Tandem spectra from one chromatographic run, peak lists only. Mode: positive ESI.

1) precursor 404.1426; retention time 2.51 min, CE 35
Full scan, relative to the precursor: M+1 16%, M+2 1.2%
> 136.0625/100.0
> 268.1050/37.3

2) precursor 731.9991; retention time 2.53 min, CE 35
> 53.0681/35.9
> 54.9189/43.6
> 56.9900/33.3
> 83.0473/47.4
> 91.9667/57.6
> 108.9933/100.0
> 266.2472/46.1
> 316.8036/49.9
> 392.3376/40.0
> 705.9927/43.6

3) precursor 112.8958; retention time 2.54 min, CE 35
> 53.0956/45.3
> 60.1590/34.4
> 61.3198/35.0
> 62.8287/37.4
> 66.4574/38.5
> 67.3609/33.5
> 72.0810/38.3
> 87.2456/37.1
> 96.3506/37.2
> 112.8960/100.0

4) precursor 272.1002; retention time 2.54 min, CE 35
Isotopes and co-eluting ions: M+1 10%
> 58.0655/3.6
> 136.0624/100.0
> 137.0462/3.6

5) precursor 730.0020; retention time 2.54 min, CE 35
> 112.8960/100.0
> 119.8536/77.4
> 182.9816/71.6
> 193.0844/73.8
> 208.0304/76.1
> 403.0320/74.9
> 553.3293/79.9
> 723.9658/79.3

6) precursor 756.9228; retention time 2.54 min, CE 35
> 53.0818/34.1
> 59.9965/35.6
> 112.8961/100.0
> 114.8934/82.8
> 129.9229/57.1
> 149.9916/51.8
> 150.0028/39.8
> 220.9005/52.7
> 326.9072/41.5
> 328.9051/56.2
> 381.9070/52.1
> 430.3361/45.4
> 605.7273/38.3
> 628.3093/38.8

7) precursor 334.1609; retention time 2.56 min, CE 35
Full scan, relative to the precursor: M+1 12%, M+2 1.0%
> 59.0608/100.0
> 112.8963/6.3

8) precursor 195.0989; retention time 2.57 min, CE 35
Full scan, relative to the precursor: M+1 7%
> 59.0608/100.0

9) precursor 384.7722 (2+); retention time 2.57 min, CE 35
> 58.0654/17.0
> 59.0607/9.0
> 81.0702/12.3
> 84.0812/11.0
> 102.0919/73.6
> 112.8960/9.5
> 114.8932/10.2
> 123.1175/27.4
> 128.1079/7.7
> 140.1438/12.6
> 215.1520/8.0
> 246.1345/24.9
> 384.7737/100.0
> 585.3781/11.4

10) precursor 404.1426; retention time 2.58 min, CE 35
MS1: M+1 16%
> 136.0624/100.0
> 268.1050/40.3

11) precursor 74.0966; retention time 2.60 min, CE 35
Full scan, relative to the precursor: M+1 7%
> 53.1995/6.8
> 68.5638/8.9
> 74.0969/100.0

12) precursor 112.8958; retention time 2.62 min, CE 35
> 70.6521/73.8
> 70.9000/67.7
> 76.1559/73.6
> 76.3630/69.6
> 85.2312/78.9
> 86.4062/69.5
> 112.8960/100.0

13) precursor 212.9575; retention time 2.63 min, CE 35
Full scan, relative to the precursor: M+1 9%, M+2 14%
> 50.8971/67.3
> 63.0847/58.1
> 73.0163/70.0
> 149.9671/61.6
> 149.9991/100.0
> 150.0091/52.9
> 198.8733/77.9
> 212.9593/83.7

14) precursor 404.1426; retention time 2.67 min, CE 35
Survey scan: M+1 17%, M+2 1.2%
> 136.0624/100.0
> 268.1051/34.0

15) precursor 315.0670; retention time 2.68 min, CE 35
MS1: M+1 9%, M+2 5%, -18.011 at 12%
> 53.1951/48.2
> 62.6717/50.7
> 87.4056/58.4
> 115.4103/62.1
> 153.6015/53.9
> 178.7186/50.5
> 282.5407/48.6
> 315.0682/100.0

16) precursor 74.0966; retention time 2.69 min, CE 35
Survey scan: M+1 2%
> 65.5947/7.0
> 66.8980/6.5
> 74.0968/100.0

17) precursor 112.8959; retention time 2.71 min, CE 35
> 53.0312/46.1
> 58.9409/50.7
> 91.0714/50.5
> 112.8962/100.0

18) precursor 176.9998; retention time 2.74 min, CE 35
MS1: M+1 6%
> 65.0965/45.8
> 98.9702/52.7
> 136.0624/100.0
> 166.2085/47.6

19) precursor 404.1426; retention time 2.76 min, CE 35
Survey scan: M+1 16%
> 136.0624/100.0
> 268.1052/41.2

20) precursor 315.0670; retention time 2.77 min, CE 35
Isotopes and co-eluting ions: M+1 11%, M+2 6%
> 102.0918/24.4
> 216.2529/22.5
> 228.8304/20.9
> 315.0685/100.0

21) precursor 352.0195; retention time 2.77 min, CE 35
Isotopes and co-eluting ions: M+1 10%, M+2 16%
> 68.6374/4.6
> 75.4398/5.0
> 79.9161/5.1
> 81.5044/5.3
> 83.8341/5.1
> 91.5933/6.0
> 97.7380/5.3
> 137.4412/5.5
> 177.5855/4.6
> 259.6017/5.1
> 329.1977/4.8
> 352.0211/100.0

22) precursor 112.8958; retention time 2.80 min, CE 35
> 85.8771/56.7
> 97.8875/61.6
> 112.8961/100.0

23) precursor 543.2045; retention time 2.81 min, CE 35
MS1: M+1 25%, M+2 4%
> 136.0624/100.0
> 268.1051/63.5

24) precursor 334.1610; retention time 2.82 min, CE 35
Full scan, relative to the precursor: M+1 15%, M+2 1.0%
> 59.0609/100.0

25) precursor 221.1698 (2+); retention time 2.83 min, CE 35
> 57.0702/23.6
> 58.0655/98.3
> 81.0703/27.3
> 84.0811/18.9
> 85.0652/20.8
> 123.1173/33.5
> 140.1438/32.8
> 142.5969/13.1
> 145.0502/28.2
> 171.1261/100.0
> 171.6277/17.5
> 202.1082/46.7
> 221.1710/23.1
> 301.2135/26.5

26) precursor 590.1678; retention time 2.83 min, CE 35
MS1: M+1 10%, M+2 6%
> 314.0650/100.0
> 315.0684/65.7

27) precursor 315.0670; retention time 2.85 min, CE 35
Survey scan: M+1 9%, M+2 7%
> 58.0654/8.1
> 102.0915/6.5
> 131.0069/5.5
> 151.1028/4.8
> 152.0633/4.8
> 167.0528/4.8
> 305.8634/5.0
> 315.0684/100.0

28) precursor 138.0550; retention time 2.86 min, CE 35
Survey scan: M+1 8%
> 56.0133/10.5
> 68.0498/11.8
> 69.0339/27.7
> 75.1030/5.6
> 82.0655/9.5
> 96.0449/100.0
> 102.9705/5.4
> 104.9900/5.8
> 110.0350/8.3
> 133.1176/5.5
> 138.0555/45.8

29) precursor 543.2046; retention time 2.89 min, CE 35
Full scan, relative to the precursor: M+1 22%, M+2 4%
> 136.0624/100.0
> 268.1051/64.2

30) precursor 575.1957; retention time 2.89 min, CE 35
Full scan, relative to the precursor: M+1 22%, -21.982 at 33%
> 90.9862/6.2
> 226.0697/15.3
> 298.0906/100.0
> 299.0941/87.9
> 300.0963/67.6
> 352.0214/51.0
> 353.0247/7.7
> 481.3150/8.0
> 510.7210/7.3

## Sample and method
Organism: Vibrio cholerae
Acquired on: Thermo Fusion Orbitrap
Study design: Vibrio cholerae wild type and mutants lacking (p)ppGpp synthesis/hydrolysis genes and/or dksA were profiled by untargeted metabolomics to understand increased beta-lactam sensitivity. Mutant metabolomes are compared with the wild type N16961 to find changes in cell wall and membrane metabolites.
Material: bacterial cells
Strain: N16961 background
Method: hilic pos
Run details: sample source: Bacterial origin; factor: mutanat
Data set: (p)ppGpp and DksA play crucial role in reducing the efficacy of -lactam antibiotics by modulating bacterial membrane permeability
